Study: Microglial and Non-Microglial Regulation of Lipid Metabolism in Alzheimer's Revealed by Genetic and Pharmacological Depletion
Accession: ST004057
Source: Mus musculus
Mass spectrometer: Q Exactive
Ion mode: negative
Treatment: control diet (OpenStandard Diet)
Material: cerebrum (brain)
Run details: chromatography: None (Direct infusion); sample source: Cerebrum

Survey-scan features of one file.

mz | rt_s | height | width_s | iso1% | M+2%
804.536 | 74 | 2.2e4 | 6 | - | -
756.933 | 74 | 9.4e4 | 48 | - | -
588.953 | 74 | 8.4e4 | 15 | - | -
600.943 | 74 | 7.0e4 | 9 | - | -
708.943 | 74 | 5.8e4 | 5 | - | -
638.950 | 74 | 5.7e4 | 13 | - | -
706.937 | 74 | 3.9e4 | 30 | - | -
592.450 | 74 | 3.6e4 | 18 | - | -
738.943 | 74 | 3.2e4 | 21 | - | -
752.846 | 74 | 2.8e4 | 15 | - | -
986.911 | 75 | 9.6e4 | 9 | 33 | -
740.939 | 75 | 7.7e4 | 44 | - | -
959.921 | 75 | 5.3e4 | 15 | - | -
586.957 | 75 | 4.6e4 | 18 | - | -
670.956 | 75 | 3.6e4 | 20 | - | -
727.443 | 75 | 3.0e4 | 9 | - | -
854.931 | 75 | 1.2e5 | 9 | 26 | -
554.951 | 75 | 1.1e5 | 16 | 19 | -
791.936 | 75 | 1.1e5 | 14 | - | -
620.943 | 75 | 8.1e4 | 12 | - | -
774.934 | 75 | 8.1e4 | 15 | - | -
770.933 | 75 | 5.7e4 | 17 | - | -
870.924 | 75 | 5.0e4 | 14 | - | -
668.443 | 75 | 3.3e4 | 12 | - | -
925.423 | 75 | 3.3e4 | 14 | - | -
702.945 | 75 | 3.3e4 | 16 | - | -
765.564 | 75 | 3.1e4 | 9 | - | -
722.511 | 75 | 3.0e4 | 7 | - | -
904.946 | 75 | 2.9e4 | 6 | - | -
740.424 | 75 | 2.9e4 | 6 | - | -
904.926 | 75 | 2.9e4 | 37 | - | -
794.893 | 75 | 2.6e4 | 7 | - | -
553.184 | 75 | 2.5e4 | 5 | - | -
654.945 | 76 | 1.5e5 | 13 | - | -
720.936 | 76 | 1.1e5 | 13 | - | -
754.938 | 76 | 1.1e5 | 18 | 22 | -
954.923 | 76 | 8.2e4 | 13 | - | -
670.940 | 76 | 6.0e4 | 14 | - | -
804.934 | 76 | 5.8e4 | 6 | - | -
883.923 | 76 | 5.1e4 | 13 | - | -
934.939 | 76 | 3.6e4 | 14 | - | -
581.964 | 76 | 3.5e4 | 13 | - | -
652.948 | 76 | 3.5e4 | 31 | - | -
794.946 | 76 | 2.7e4 | 16 | - | -
836.923 | 76 | 2.6e4 | 8 | - | -
701.438 | 76 | 2.5e4 | 3 | - | -
852.935 | 76 | 2.5e4 | 7 | - | -
820.929 | 76 | 1.1e5 | 23 | - | -
604.948 | 76 | 9.9e4 | 9 | 21 | -
990.921 | 76 | 8.3e4 | 23 | - | -
704.941 | 76 | 7.4e4 | 29 | - | -
674.943 | 76 | 5.5e4 | 13 | - | -
788.940 | 76 | 5.0e4 | 21 | - | -
570.946 | 76 | 3.8e4 | 17 | - | -
770.949 | 76 | 3.3e4 | 8 | - | -
752.942 | 76 | 3.2e4 | 19 | - | -
602.952 | 76 | 2.5e4 | 17 | - | -
677.907 | 76 | 2.3e4 | 6 | - | -
721.499 | 76 | 2.2e4 | 4 | - | -
674.945 | 77 | 5.3e4 | 16 | - | -
636.954 | 77 | 4.6e4 | 15 | - | -
677.446 | 77 | 3.6e4 | 15 | - | -
718.957 | 77 | 3.1e4 | 33 | - | -
967.920 | 77 | 2.7e4 | 7 | - | -
552.955 | 77 | 2.4e4 | 6 | - | -
600.973 | 78 | 2.6e4 | 6 | - | -
875.428 | 78 | 3.6e4 | 11 | - | -
921.926 | 78 | 3.6e4 | 18 | - | -
684.955 | 78 | 3.5e4 | 19 | - | -
736.948 | 78 | 3.2e4 | 29 | - | -
802.939 | 78 | 2.4e4 | 10 | - | -
792.542 | 78 | 2.2e4 | 7 | - | -
593.951 | 79 | 4.4e4 | 19 | - | -
734.953 | 79 | 3.0e4 | 8 | - | -
966.914 | 79 | 2.4e4 | 11 | - | -
566.950 | 79 | 4.3e4 | 46 | - | -
634.958 | 79 | 2.9e4 | 22 | - | -
721.519 | 79 | 2.6e4 | 9 | - | -
653.961 | 79 | 2.5e4 | 19 | - | -
686.950 | 80 | 3.8e4 | 21 | - | -
667.941 | 80 | 1.0e5 | 15 | - | -
890.636 | 81 | 2.6e5 | 2 | 56 | 14
862.605 | 81 | 1.1e5 | 6 | - | -
619.413 | 81 | 9.7e4 | 7 | 93 | -
790.549 | 81 | 8.1e4 | 3 | - | -
817.576 | 81 | 7.3e4 | 4 | - | -
748.984 | 81 | 6.6e4 | 6 | 69 | -
907.634 | 81 | 6.0e4 | 7 | - | -
737.490 | 81 | 6.0e4 | 3 | 83 | -
814.557 | 81 | 5.8e4 | 3 | 58 | -
900.923 | 81 | 5.7e4 | 8 | - | -
736.483 | 81 | 5.0e4 | 7 | 80 | -
808.510 | 81 | 4.8e4 | 8 | 64 | -
659.449 | 81 | 4.7e4 | 10 | - | -
797.530 | 81 | 4.5e4 | 5 | - | -
724.483 | 81 | 4.3e4 | 6 | - | -
728.008 | 81 | 4.2e4 | 4 | - | -
840.563 | 81 | 4.2e4 | 9 | - | -
721.499 | 81 | 3.9e4 | 5 | - | -
773.992 | 81 | 3.8e4 | 6 | - | -
599.377 | 81 | 3.8e4 | 7 | - | -
786.562 | 81 | 3.7e4 | 7 | - | -
777.439 | 81 | 3.4e4 | 8 | - | -
806.494 | 81 | 3.1e4 | 11 | - | -
758.531 | 81 | 3.1e4 | 8 | - | -
772.525 | 81 | 2.7e4 | 7 | - | -
864.565 | 81 | 2.7e4 | 4 | - | -
621.353 | 81 | 2.7e4 | 6 | - | -
725.992 | 81 | 2.6e4 | 4 | 139 | -
861.546 | 81 | 2.2e4 | 10 | - | -
800.929 | 81 | 6.5e4 | 12 | - | -
603.249 | 81 | 3.1e4 | 16 | - | -
942.804 | 81 | 2.8e4 | 8 | - | -
576.456 | 81 | 2.7e4 | 3 | - | -
615.375 | 81 | 2.7e4 | 4 | - | -
689.458 | 81 | 2.5e4 | 6 | - | -
701.439 | 81 | 2.4e4 | 3 | - | -
804.536 | 81 | 2.2e4 | 5 | - | -
692.444 | 82 | 4.1e4 | 8 | - | -
560.957 | 82 | 3.5e4 | 10 | - | -
556.964 | 83 | 3.9e4 | 44 | - | -
850.521 | 83 | 3.9e4 | 4 | - | -
842.428 | 83 | 3.6e4 | 21 | - | -
556.947 | 83 | 3.1e4 | 16 | - | -
700.525 | 83 | 2.3e4 | 8 | - | -
727.506 | 84 | 3.5e4 | 7 | - | -
760.483 | 84 | 3.5e4 | 5 | - | -
602.316 | 85 | 4.9e4 | 7 | - | -
628.368 | 85 | 4.3e4 | 8 | - | -
651.946 | 85 | 4.1e4 | 28 | - | -
838.937 | 85 | 4.1e4 | 3 | - | -
788.972 | 85 | 4.1e4 | 3 | - | -
812.534 | 85 | 3.3e4 | 4 | - | -
887.607 | 85 | 3.1e4 | 16 | - | -
880.506 | 85 | 2.8e4 | 8 | - | -
720.953 | 85 | 2.8e4 | 12 | - | -
962.970 | 85 | 2.5e4 | 9 | - | -
724.429 | 85 | 2.5e4 | 4 | - | -
601.406 | 85 | 2.4e4 | 4 | - | -
617.401 | 85 | 2.3e4 | 4 | - | -
625.941 | 85 | 3.1e5 | 20 | - | -
580.961 | 85 | 2.1e5 | 45 | - | -
560.452 | 85 | 1.5e5 | 22 | - | -
691.943 | 85 | 1.5e5 | 49 | - | -
726.942 | 85 | 1.2e5 | 9 | - | -
680.954 | 85 | 1.2e5 | 46 | - | -
575.954 | 85 | 1.0e5 | 29 | - | -
626.443 | 85 | 8.2e4 | 29 | - | -
684.941 | 85 | 7.4e4 | 5 | - | -
857.927 | 85 | 6.9e4 | 2 | - | -
761.897 | 85 | 5.7e4 | 15 | - | -
933.919 | 85 | 5.3e4 | 8 | - | -
693.943 | 85 | 4.4e4 | 14 | - | -
618.446 | 85 | 4.3e4 | 20 | - | -
583.951 | 85 | 3.8e4 | 19 | - | -
672.952 | 85 | 3.7e4 | 37 | - | -
606.961 | 85 | 3.6e4 | 20 | - | -
975.418 | 85 | 3.3e4 | 15 | - | -
801.432 | 85 | 2.9e4 | 4 | - | -
613.393 | 85 | 2.8e4 | 3 | - | -
770.949 | 85 | 2.6e4 | 7 | - | -
553.967 | 85 | 2.4e4 | 8 | - | -
602.951 | 86 | 2.5e4 | 9 | - | -
586.972 | 86 | 2.3e4 | 6 | - | -
960.425 | 86 | 2.2e4 | 4 | - | -
751.435 | 88 | 2.4e4 | 3 | - | -
592.946 | 89 | 6.5e5 | 24 | - | -
742.937 | 89 | 5.0e5 | 24 | - | -
825.929 | 89 | 4.8e5 | 13 | - | -
786.526 | 89 | 4.6e5 | 8 | 47 | -
659.944 | 89 | 4.5e5 | 44 | - | -
725.935 | 89 | 4.3e5 | 23 | - | -
775.932 | 89 | 4.2e5 | 22 | 23 | -
792.933 | 89 | 4.0e5 | 13 | 9 | -
675.938 | 89 | 3.9e5 | 24 | - | -
576.951 | 89 | 3.5e5 | 23 | - | -
958.917 | 89 | 2.9e5 | 13 | - | -
779.514 | 89 | 2.9e5 | 3 | 18 | -
925.922 | 89 | 2.7e5 | 13 | - | -
838.556 | 89 | 2.2e5 | 3 | 56 | -
942.922 | 89 | 2.1e5 | 13 | - | -
558.953 | 89 | 1.9e5 | 16 | - | -
608.950 | 89 | 1.7e5 | 13 | - | -
848.541 | 89 | 1.6e5 | 9 | - | -
593.448 | 89 | 1.5e5 | 24 | - | -
790.936 | 89 | 1.5e5 | 49 | - | -
811.529 | 89 | 1.4e5 | 3 | - | -
673.478 | 89 | 1.3e5 | 3 | 45 | -
891.921 | 89 | 1.3e5 | 13 | - | -
634.946 | 89 | 1.3e5 | 3 | - | -
859.425 | 89 | 1.3e5 | 12 | 98 | -
791.936 | 89 | 1.3e5 | 13 | - | -
909.926 | 89 | 1.2e5 | 13 | - | -
741.940 | 89 | 1.2e5 | 21 | - | -
890.929 | 89 | 1.2e5 | 13 | - | -
856.927 | 89 | 1.1e5 | 42 | - | -
724.942 | 89 | 1.0e5 | 17 | - | -
891.640 | 89 | 9.6e4 | 3 | - | -
874.927 | 89 | 9.5e4 | 8 | - | -
708.943 | 89 | 9.4e4 | 5 | - | -
